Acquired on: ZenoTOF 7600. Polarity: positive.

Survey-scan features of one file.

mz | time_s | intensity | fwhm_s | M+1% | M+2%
527.436 | 955 | 5.2e2 | 9 | - | -
532.391 | 955 | 4.1e2 | 7 | - | -
531.388 | 956 | 1.3e3 | 9 | - | -
510.409 | 956 | 3.1e2 | 7 | - | -
526.432 | 957 | 1.6e3 | 10 | - | -
741.197 | 958 | 2.5e2 | 1 | - | -
505.103 | 959 | 1.7e2 | 9 | - | -
587.380 | 959 | 1.9e2 | 1 | - | -
817.047 | 961 | 1.9e2 | 1 | - | -
912.587 | 961 | 2.0e2 | 1 | - | -
575.414 | 965 | 1.2e3 | 10 | - | -
553.432 | 965 | 1.1e3 | 10 | - | -
807.514 | 965 | 2.6e2 | 1 | - | -
554.435 | 966 | 3.8e2 | 8 | - | -
570.458 | 967 | 1.5e3 | 10 | 42 | 11
576.417 | 967 | 3.9e2 | 10 | - | -
807.512 | 971 | 1.7e2 | 2 | - | -
868.562 | 971 | 1.7e2 | 2 | - | -
649.440 | 972 | 1.9e2 | 3 | - | -
668.178 | 972 | 1.8e2 | 2 | - | -
816.215 | 972 | 3.7e2 | 1 | - | -
616.489 | 974 | 2.3e2 | 4 | - | -
620.443 | 975 | 4.3e2 | 9 | - | -
785.469 | 975 | 2.1e2 | 1 | 28 | -
598.461 | 975 | 4.2e2 | 9 | - | -
619.440 | 975 | 1.2e3 | 10 | - | -
597.458 | 976 | 1.3e3 | 8 | - | -
615.488 | 976 | 6.2e2 | 8 | - | -
614.485 | 976 | 1.6e3 | 11 | - | -
536.166 | 977 | 2.1e2 | 1 | - | -
621.445 | 978 | 2.0e2 | 1 | - | -
539.551 | 980 | 2.4e2 | 5 | - | -
658.511 | 981 | 1.5e3 | 9 | - | -
561.533 | 981 | 2.1e2 | 3 | - | -
663.466 | 982 | 1.1e3 | 9 | 40 | -
642.488 | 983 | 4.8e2 | 8 | - | -
665.474 | 983 | 1.7e2 | 1 | - | -
641.484 | 984 | 1.3e3 | 8 | - | -
763.485 | 984 | 2.1e2 | 3 | - | -
659.514 | 985 | 6.8e2 | 8 | 29 | -
855.068 | 985 | 1.8e2 | 1 | - | -
897.054 | 985 | 2.0e2 | 2 | - | -
741.197 | 986 | 2.0e2 | 5 | - | -
536.165 | 986 | 2.1e2 | 1 | 39 | -
517.367 | 987 | 1.9e2 | 6 | - | -
819.059 | 987 | 1.8e2 | 1 | - | -
687.516 | 987 | 2.1e2 | 2 | - | -
702.537 | 988 | 1.6e3 | 6 | - | -
669.177 | 988 | 3.1e2 | 1 | - | -
815.049 | 988 | 1.9e2 | 1 | - | -
707.493 | 988 | 1.0e3 | 7 | 51 | -
686.514 | 988 | 5.4e2 | 5 | - | -
703.540 | 989 | 7.0e2 | 7 | 25 | -
685.511 | 989 | 1.2e3 | 7 | - | -
831.045 | 989 | 2.0e2 | 1 | - | -
845.053 | 990 | 1.8e2 | 1 | - | -
963.085 | 990 | 1.8e2 | 1 | - | -
803.066 | 990 | 1.7e2 | 1 | - | -
765.078 | 990 | 2.0e2 | 1 | - | -
867.038 | 990 | 1.8e2 | 1 | - | -
875.055 | 990 | 2.2e2 | 1 | - | -
616.482 | 990 | 2.0e2 | 1 | - | -
847.080 | 990 | 1.8e2 | 1 | - | -
873.055 | 990 | 2.0e2 | 1 | - | -
905.080 | 990 | 1.8e2 | 2 | - | -
746.563 | 991 | 1.2e3 | 5 | - | -
883.079 | 991 | 1.7e2 | 3 | - | -
751.519 | 991 | 7.8e2 | 5 | 58 | -
547.334 | 991 | 2.1e2 | 5 | - | -
911.080 | 991 | 2.5e2 | 1 | - | -
628.469 | 991 | 2.3e2 | 3 | - | -
769.062 | 991 | 1.7e2 | 1 | - | -
747.568 | 991 | 5.6e2 | 4 | - | -
873.069 | 991 | 1.9e2 | 1 | - | -
729.538 | 992 | 1.0e3 | 4 | 47 | 18
532.391 | 992 | 4.3e2 | 1 | - | -
942.008 | 992 | 1.9e2 | 1 | - | -
907.073 | 993 | 2.0e2 | 2 | - | -
616.474 | 993 | 1.9e2 | 2 | - | -
849.072 | 993 | 1.9e2 | 2 | - | -
599.443 | 993 | 1.8e2 | 1 | - | -
892.037 | 993 | 1.9e2 | 1 | - | -
987.096 | 993 | 1.7e2 | 1 | - | -
505.102 | 993 | 2.0e2 | 7 | - | -
945.052 | 993 | 1.8e2 | 1 | - | -
825.027 | 993 | 2.0e2 | 1 | - | -
520.141 | 993 | 5.3e2 | 268 | - | -
837.050 | 993 | 1.8e2 | 2 | - | -
823.054 | 993 | 1.8e2 | 2 | - | -
901.076 | 994 | 2.0e2 | 1 | - | -
790.590 | 994 | 6.8e2 | 4 | - | -
809.041 | 994 | 1.7e2 | 1 | - | -
773.563 | 994 | 4.9e2 | 4 | 48 | -
849.052 | 994 | 2.5e2 | 1 | - | -
599.439 | 994 | 1.8e2 | 1 | - | -
771.038 | 994 | 1.8e2 | 1 | - | -
943.074 | 994 | 1.8e2 | 2 | - | -
795.544 | 995 | 6.9e2 | 2 | 42 | -
813.076 | 995 | 2.2e2 | 1 | - | -
881.082 | 995 | 2.1e2 | 1 | - | -
791.593 | 995 | 3.0e2 | 4 | 33 | -
1011.077 | 995 | 2.8e2 | 1 | - | -
861.048 | 995 | 2.3e2 | 2 | - | -
769.055 | 995 | 1.7e2 | 1 | - | -
815.066 | 995 | 2.2e2 | 1 | - | -
977.077 | 995 | 1.7e2 | 1 | - | -
839.057 | 995 | 2.6e2 | 2 | - | -
945.073 | 995 | 2.0e2 | 1 | - | -
987.091 | 995 | 1.7e2 | 1 | - | -
628.475 | 995 | 1.8e2 | 4 | - | -
737.045 | 995 | 1.9e2 | 1 | - | -
817.066 | 996 | 2.2e2 | 1 | - | -
893.060 | 996 | 2.1e2 | 1 | - | -
529.390 | 996 | 1.8e2 | 3 | - | -
943.098 | 996 | 2.1e2 | 1 | - | -
967.062 | 996 | 1.9e2 | 1 | - | -
937.040 | 996 | 1.8e2 | 1 | - | -
781.070 | 996 | 1.8e2 | 2 | - | -
834.616 | 996 | 3.7e2 | 2 | 47 | -
833.058 | 996 | 2.3e2 | 1 | - | -
817.589 | 996 | 2.0e2 | 5 | 49 | -
783.059 | 996 | 1.8e2 | 2 | - | -
821.075 | 996 | 1.8e2 | 2 | - | -
803.069 | 996 | 1.8e2 | 1 | - | -
913.063 | 996 | 1.7e2 | 1 | - | -
771.071 | 996 | 1.7e2 | 3 | - | -
599.439 | 996 | 2.2e2 | 2 | - | -
933.047 | 996 | 2.0e2 | 1 | - | -
562.397 | 996 | 1.9e2 | 4 | - | -
547.341 | 996 | 2.2e2 | 1 | - | -
951.052 | 996 | 1.7e2 | 2 | - | -
839.070 | 996 | 1.7e2 | 1 | 134 | -
512.419 | 997 | 2.1e2 | 2 | - | -
683.544 | 997 | 2.1e2 | 1 | - | -
621.418 | 997 | 1.7e2 | 2 | - | -
742.199 | 997 | 1.7e2 | 2 | - | -
881.082 | 997 | 2.0e2 | 1 | - | -
847.027 | 997 | 1.9e2 | 1 | - | -
897.069 | 997 | 2.7e2 | 1 | - | -
797.061 | 997 | 1.9e2 | 2 | - | -
932.041 | 997 | 2.5e2 | 1 | - | -
841.066 | 997 | 1.8e2 | 1 | - | -
528.392 | 998 | 4.5e2 | 4 | - | -
869.049 | 998 | 2.1e2 | 1 | - | -
883.084 | 998 | 2.1e2 | 2 | - | -
599.447 | 998 | 2.0e2 | 1 | - | -
875.073 | 998 | 2.0e2 | 1 | - | -
877.068 | 998 | 3.1e2 | 1 | - | -
995.079 | 998 | 1.7e2 | 1 | - | -
779.046 | 998 | 3.8e2 | 1 | - | -
841.037 | 998 | 3.0e2 | 1 | - | -
925.071 | 998 | 2.3e2 | 1 | - | -
529.381 | 998 | 2.1e2 | 1 | - | -
878.049 | 998 | 1.9e2 | 1 | - | -
863.045 | 998 | 1.7e2 | 1 | - | -
671.495 | 998 | 5.0e2 | 1 | - | -
1019.077 | 998 | 2.9e2 | 1 | - | -
751.053 | 998 | 2.1e2 | 2 | - | -
813.039 | 998 | 2.1e2 | 1 | - | -
907.050 | 999 | 2.9e2 | 1 | - | -
867.043 | 999 | 2.0e2 | 1 | - | -
855.067 | 999 | 1.9e2 | 1 | - | -
829.494 | 999 | 3.5e2 | 3 | - | -
893.063 | 999 | 2.0e2 | 2 | - | -
745.071 | 999 | 1.9e2 | 3 | - | -
895.052 | 999 | 1.8e2 | 1 | - | -
1049.079 | 999 | 1.7e2 | 1 | - | -
833.064 | 999 | 1.7e2 | 2 | - | -
887.058 | 999 | 2.7e2 | 3 | - | -
606.422 | 999 | 2.2e2 | 1 | - | -
1003.065 | 999 | 2.2e2 | 2 | - | -
1011.077 | 999 | 1.8e2 | 1 | - | -
945.071 | 999 | 1.8e2 | 2 | - | -
817.064 | 999 | 3.1e2 | 3 | - | -
759.056 | 999 | 1.7e2 | 1 | - | -
879.082 | 999 | 2.3e2 | 2 | - | -
877.085 | 999 | 2.0e2 | 2 | - | -
793.044 | 999 | 1.8e2 | 1 | - | -
849.077 | 999 | 1.7e2 | 2 | - | -
741.197 | 1000 | 2.1e2 | 3 | - | -
939.078 | 1000 | 1.8e2 | 1 | - | -
503.383 | 1000 | 3.8e2 | 5 | - | -
973.067 | 1000 | 3.1e2 | 2 | - | -
891.061 | 1000 | 2.8e2 | 2 | - | -
533.373 | 1000 | 1.7e2 | 2 | - | -
611.192 | 1000 | 2.6e2 | 3 | - | -
831.038 | 1000 | 2.0e2 | 1 | - | -
851.058 | 1000 | 2.0e2 | 1 | - | -
755.057 | 1000 | 1.9e2 | 2 | - | -
967.062 | 1000 | 1.9e2 | 2 | - | -
769.062 | 1000 | 2.2e2 | 1 | - | -
905.076 | 1000 | 2.1e2 | 1 | - | -
963.066 | 1000 | 2.5e2 | 2 | - | -
901.090 | 1000 | 2.3e2 | 2 | - | -
927.067 | 1000 | 2.2e2 | 1 | - | -
951.060 | 1000 | 2.1e2 | 2 | - | -
871.047 | 1000 | 2.0e2 | 1 | - | -
751.063 | 1000 | 1.8e2 | 1 | - | -
1032.062 | 1000 | 1.8e2 | 1 | - | -
561.391 | 1000 | 4.4e2 | 5 | - | -
514.374 | 1000 | 4.1e2 | 4 | - | -
752.523 | 1000 | 3.9e2 | 1 | - | -
925.090 | 1000 | 3.3e2 | 1 | - | -
859.064 | 1000 | 2.5e2 | 1 | - | -
795.047 | 1000 | 1.8e2 | 1 | - | -
843.061 | 1000 | 3.3e2 | 1 | - | -
959.050 | 1000 | 2.5e2 | 3 | - | -
715.521 | 1000 | 2.2e2 | 2 | - | -
536.356 | 1000 | 2.1e2 | 4 | - | -
742.444 | 1001 | 3.0e2 | 1 | - | -
931.062 | 1001 | 2.6e2 | 2 | - | -
823.067 | 1001 | 2.4e2 | 3 | - | -
929.052 | 1001 | 1.7e2 | 1 | - | -
735.062 | 1001 | 1.7e2 | 1 | - | -
807.510 | 1001 | 3.3e2 | 4 | 47 | -
875.060 | 1001 | 2.7e2 | 1 | - | -
909.057 | 1001 | 2.5e2 | 4 | - | -
937.058 | 1001 | 1.8e2 | 1 | - | -
820.075 | 1001 | 1.7e2 | 1 | - | -
921.078 | 1001 | 2.8e2 | 2 | - | -
885.065 | 1001 | 2.7e2 | 2 | - | -
957.068 | 1001 | 2.7e2 | 1 | - | -
897.080 | 1001 | 2.5e2 | 1 | - | -
851.041 | 1001 | 2.3e2 | 1 | - | -
947.081 | 1001 | 2.3e2 | 3 | - | -
985.072 | 1001 | 1.9e2 | 1 | - | -
999.063 | 1001 | 1.8e2 | 1 | - | -
511.393 | 1001 | 1.8e2 | 2 | - | -
542.454 | 1001 | 5.4e2 | 4 | - | -
965.071 | 1001 | 2.6e2 | 1 | - | -
773.060 | 1001 | 2.0e2 | 2 | - | -
524.425 | 1001 | 1.2e3 | 3 | - | -
869.057 | 1001 | 3.3e2 | 1 | - | -
971.054 | 1001 | 2.9e2 | 1 | - | -
732.547 | 1001 | 2.0e2 | 14 | - | -
937.089 | 1001 | 1.9e2 | 1 | - | -
703.047 | 1001 | 1.8e2 | 1 | - | -
515.359 | 1001 | 6.2e2 | 17 | - | -
983.078 | 1001 | 2.8e2 | 2 | - | -
761.062 | 1001 | 2.4e2 | 2 | - | -
977.068 | 1001 | 2.0e2 | 2 | - | -
878.062 | 1001 | 1.7e2 | 1 | - | -
554.463 | 1002 | 2.9e2 | 3 | - | -
759.071 | 1002 | 2.4e2 | 1 | - | -
668.178 | 1002 | 2.0e2 | 6 | - | -
955.074 | 1002 | 2.0e2 | 2 | - | -
764.488 | 1002 | 3.0e2 | 6 | - | -
1023.061 | 1002 | 2.2e2 | 1 | - | -
917.051 | 1002 | 2.1e2 | 2 | - | -
912.591 | 1002 | 1.7e2 | 2 | 162 | -
877.027 | 1002 | 1.7e2 | 1 | - | -
525.427 | 1002 | 3.1e2 | 3 | - | -
876.051 | 1002 | 2.6e2 | 1 | - | -
533.370 | 1002 | 2.3e2 | 2 | - | -
903.044 | 1002 | 2.1e2 | 1 | - | -
729.059 | 1002 | 2.0e2 | 1 | - | -
1005.079 | 1002 | 1.9e2 | 5 | - | -
923.052 | 1002 | 1.8e2 | 1 | - | -
927.064 | 1002 | 1.8e2 | 3 | - | -
857.076 | 1002 | 3.3e2 | 2 | - | -
599.442 | 1002 | 3.0e2 | 5 | - | -
893.053 | 1002 | 2.4e2 | 2 | - | -
929.062 | 1002 | 2.2e2 | 1 | - | -
1003.067 | 1002 | 2.2e2 | 1 | - | -
881.059 | 1002 | 2.0e2 | 2 | - | -
833.075 | 1002 | 1.9e2 | 2 | - | -
525.292 | 1002 | 1.7e2 | 5 | - | -
547.408 | 1002 | 4.0e2 | 4 | - | -
805.064 | 1002 | 3.6e2 | 1 | - | -
562.389 | 1002 | 2.7e2 | 3 | - | -
606.419 | 1002 | 2.2e2 | 2 | - | -
995.069 | 1002 | 2.1e2 | 1 | - | -
1065.041 | 1002 | 2.0e2 | 2 | - | -
899.096 | 1002 | 1.7e2 | 1 | - | -
559.418 | 1002 | 3.5e2 | 2 | 32 | -
537.437 | 1002 | 3.4e2 | 2 | 46 | -
803.060 | 1002 | 2.8e2 | 1 | - | -
547.332 | 1002 | 2.4e2 | 2 | - | -
1057.093 | 1002 | 2.0e2 | 1 | - | -
1021.055 | 1002 | 1.8e2 | 3 | - | -
781.062 | 1002 | 1.8e2 | 2 | - | -
819.054 | 1002 | 3.1e2 | 1 | - | -
941.070 | 1002 | 2.9e2 | 1 | - | -
943.084 | 1002 | 2.7e2 | 3 | - | -
965.046 | 1002 | 2.1e2 | 2 | - | -
795.065 | 1002 | 2.0e2 | 1 | - | -
887.061 | 1003 | 3.7e2 | 1 | - | -
933.063 | 1003 | 3.0e2 | 2 | - | -
855.061 | 1003 | 2.8e2 | 1 | - | -
861.037 | 1003 | 2.5e2 | 1 | - | -
983.046 | 1003 | 2.2e2 | 1 | - | -
883.057 | 1003 | 3.0e2 | 1 | - | -
881.081 | 1003 | 2.6e2 | 2 | - | -
721.417 | 1003 | 1.8e2 | 2 | - | -
801.165 | 1003 | 1.7e2 | 1 | - | -
811.063 | 1003 | 2.1e2 | 2 | - | -
555.426 | 1003 | 2.0e2 | 1 | - | -
719.459 | 1003 | 6.6e2 | 15 | - | -
937.074 | 1003 | 2.3e2 | 1 | - | -
572.449 | 1003 | 2.1e2 | 1 | - | -
511.291 | 1003 | 1.7e2 | 6 | - | -
899.075 | 1003 | 3.3e2 | 1 | - | -
891.069 | 1003 | 2.7e2 | 1 | - | -
905.072 | 1003 | 2.6e2 | 1 | - | -
847.065 | 1003 | 2.1e2 | 2 | - | -
871.063 | 1003 | 2.0e2 | 2 | - | -
741.066 | 1003 | 1.8e2 | 1 | - | -
827.062 | 1004 | 2.8e2 | 1 | - | -
969.094 | 1004 | 2.0e2 | 1 | - | -
904.069 | 1004 | 1.8e2 | 1 | - | -
649.439 | 1004 | 9.3e2 | 11 | - | -
554.434 | 1004 | 5.3e2 | 10 | - | -
743.400 | 1004 | 2.8e2 | 3 | 37 | -
953.081 | 1004 | 2.6e2 | 1 | - | -
785.047 | 1004 | 2.1e2 | 2 | - | -
851.538 | 1004 | 2.0e2 | 3 | - | -
528.391 | 1004 | 1.9e2 | 2 | - | -
546.488 | 1004 | 9.8e2 | 2 | 39 | -
603.409 | 1004 | 3.3e2 | 9 | - | -
933.076 | 1004 | 3.2e2 | 2 | - | -
616.467 | 1004 | 3.0e2 | 13 | - | -
786.471 | 1004 | 2.8e2 | 2 | - | -
887.051 | 1004 | 2.4e2 | 1 | - | -
907.090 | 1004 | 2.4e2 | 1 | - | -
867.051 | 1004 | 2.3e2 | 1 | - | -
799.059 | 1004 | 2.2e2 | 1 | - | -
999.059 | 1004 | 1.9e2 | 1 | - | -
851.068 | 1004 | 1.8e2 | 1 | - | -
911.063 | 1004 | 1.7e2 | 1 | - | -
591.436 | 1004 | 4.5e2 | 3 | - | -
865.059 | 1004 | 2.8e2 | 1 | - | -
943.074 | 1004 | 3.0e2 | 2 | - | -
991.062 | 1004 | 2.4e2 | 2 | - | -
807.077 | 1004 | 1.9e2 | 1 | - | -
805.072 | 1004 | 2.9e2 | 1 | - | -
945.067 | 1004 | 2.7e2 | 3 | - | -
925.089 | 1004 | 2.6e2 | 2 | - | -
935.055 | 1004 | 2.6e2 | 1 | - | -
1038.086 | 1004 | 1.8e2 | 1 | - | -
995.063 | 1004 | 1.7e2 | 1 | - | -
621.423 | 1004 | 2.5e2 | 11 | - | -
913.049 | 1004 | 2.3e2 | 2 | - | -
533.380 | 1004 | 2.3e2 | 2 | - | -
573.400 | 1004 | 1.8e2 | 1 | - | -
853.079 | 1005 | 2.0e2 | 1 | - | -
891.048 | 1005 | 1.9e2 | 1 | - | -
965.060 | 1005 | 1.8e2 | 2 | - | -
830.496 | 1005 | 1.7e2 | 2 | - | -
613.478 | 1005 | 5.7e2 | 2 | - | -
919.072 | 1005 | 2.9e2 | 4 | - | -
861.070 | 1005 | 2.3e2 | 1 | - | -
967.066 | 1005 | 2.1e2 | 1 | - | -
883.095 | 1005 | 2.0e2 | 2 | - | -
915.075 | 1005 | 1.9e2 | 1 | - | -
693.465 | 1005 | 7.8e2 | 12 | 34 | -
909.077 | 1005 | 2.3e2 | 1 | - | -
879.053 | 1005 | 2.3e2 | 2 | - | -
953.050 | 1005 | 2.2e2 | 2 | - | -
738.490 | 1005 | 2.0e2 | 3 | - | -
747.068 | 1005 | 1.9e2 | 1 | - | -
841.060 | 1005 | 1.7e2 | 1 | - | -
865.071 | 1005 | 1.7e2 | 1 | - | -
1003.060 | 1005 | 1.9e2 | 2 | - | -
565.201 | 1005 | 1.7e2 | 6 | - | -
785.467 | 1005 | 5.9e2 | 9 | - | -
907.067 | 1005 | 3.1e2 | 1 | - | -
893.053 | 1005 | 3.1e2 | 1 | - | -
929.063 | 1005 | 2.3e2 | 1 | - | -
825.542 | 1005 | 3.2e2 | 4 | - | -
807.061 | 1005 | 2.6e2 | 1 | - | -
793.059 | 1005 | 2.1e2 | 1 | - | -
503.231 | 1005 | 5.5e2 | 2 | 34 | 53
512.416 | 1005 | 4.6e2 | 10 | - | -
799.055 | 1005 | 1.9e2 | 1 | - | -
559.385 | 1006 | 5.9e2 | 1 | - | -
987.053 | 1006 | 3.6e2 | 1 | - | -
667.177 | 1006 | 3.1e2 | 5 | - | -
935.077 | 1006 | 2.2e2 | 1 | - | -
616.476 | 1006 | 2.2e2 | 1 | - | -
975.085 | 1006 | 4.1e2 | 2 | - | -
657.505 | 1006 | 3.5e2 | 2 | - | -
720.462 | 1006 | 3.1e2 | 12 | - | -
821.071 | 1006 | 3.0e2 | 1 | - | -
817.052 | 1006 | 2.8e2 | 1 | - | -
979.069 | 1006 | 2.5e2 | 3 | - | -
763.061 | 1006 | 2.5e2 | 2 | - | -
823.070 | 1006 | 2.1e2 | 2 | - | -
544.234 | 1006 | 2.1e2 | 3 | - | -
577.414 | 1006 | 1.9e2 | 3 | - | -
721.508 | 1006 | 1.9e3 | 2 | 39 | 12
699.526 | 1006 | 1.9e3 | 2 | 35 | -
510.406 | 1006 | 3.9e2 | 14 | - | -
547.336 | 1006 | 2.8e2 | 4 | 45 | -
813.052 | 1006 | 2.5e2 | 1 | - | -
503.307 | 1006 | 4.6e2 | 7 | 36 | -
937.087 | 1006 | 3.1e2 | 1 | - | -
588.382 | 1006 | 2.4e2 | 6 | - | -
827.045 | 1006 | 1.7e2 | 1 | - | -
737.490 | 1006 | 6.4e2 | 10 | - | -
887.068 | 1006 | 3.1e2 | 2 | - | -
